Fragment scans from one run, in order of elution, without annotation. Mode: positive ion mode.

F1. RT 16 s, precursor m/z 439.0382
n  MZ  int
1  381.0753  0.134
2  366.1097  0.123
3  365.1059  1.000
4  204.0562  0.031
5  203.0529  0.449
6  185.0403  0.182
7  98.9188  0.099
8  96.9207  0.281

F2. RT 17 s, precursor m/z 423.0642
n  MZ  int
1  366.1091  0.131
2  365.1045  1.000
3  204.0539  0.043
4  203.0525  0.456
5  186.0428  0.021
6  185.0417  0.188

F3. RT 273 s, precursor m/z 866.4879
n  MZ  int
1  866.4901  1.000

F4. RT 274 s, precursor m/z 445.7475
n  MZ  int
1  445.7477  1.000
2  400.3423  0.035
3  399.3455  0.177
4  398.3411  0.593
5  398.2707  0.012
6  373.2190  0.013
7  279.0418  0.013
8  129.0541  0.018
9  98.0968  0.014
10  85.0295  0.030

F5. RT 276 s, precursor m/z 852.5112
n  MZ  int
1  852.5116  1.000
2  850.4957  0.016

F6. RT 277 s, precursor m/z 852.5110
n  MZ  int
1  852.5112  1.000
2  850.4948  0.007

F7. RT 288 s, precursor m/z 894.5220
n  MZ  int
1  894.5206  1.000
2  894.3671  0.020
3  893.4988  0.009

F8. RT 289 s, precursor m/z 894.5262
n  MZ  int
1  894.5237  1.000

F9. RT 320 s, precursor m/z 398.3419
n  MZ  int
1  398.3421  1.000

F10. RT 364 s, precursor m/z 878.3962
n  MZ  int
1  593.2638  0.028
2  326.1352  0.105
3  310.1301  0.023
4  309.1288  0.204
5  308.1258  1.000

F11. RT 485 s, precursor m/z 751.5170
n  MZ  int
1  751.5167  1.000
2  651.6110  0.042
3  650.6129  0.085
4  629.5488  0.060
5  184.0745  0.121
6  148.9991  0.049

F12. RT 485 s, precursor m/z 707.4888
n  MZ  int
1  707.4935  1.000
2  478.3406  0.022
3  292.2395  0.018
4  184.0714  0.080

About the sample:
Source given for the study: food metagenome
Mass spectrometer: maXis
This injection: food category: food_source_plant; material: White_potato_chips_regular_cut; setting: solid material, frozen; extract: ethanol-water (19:1); method: C18 reverse phase UHPLC, ESI positive, Bruker maXis impact HD
Data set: GFOP - Food - Beverage - Data set 1
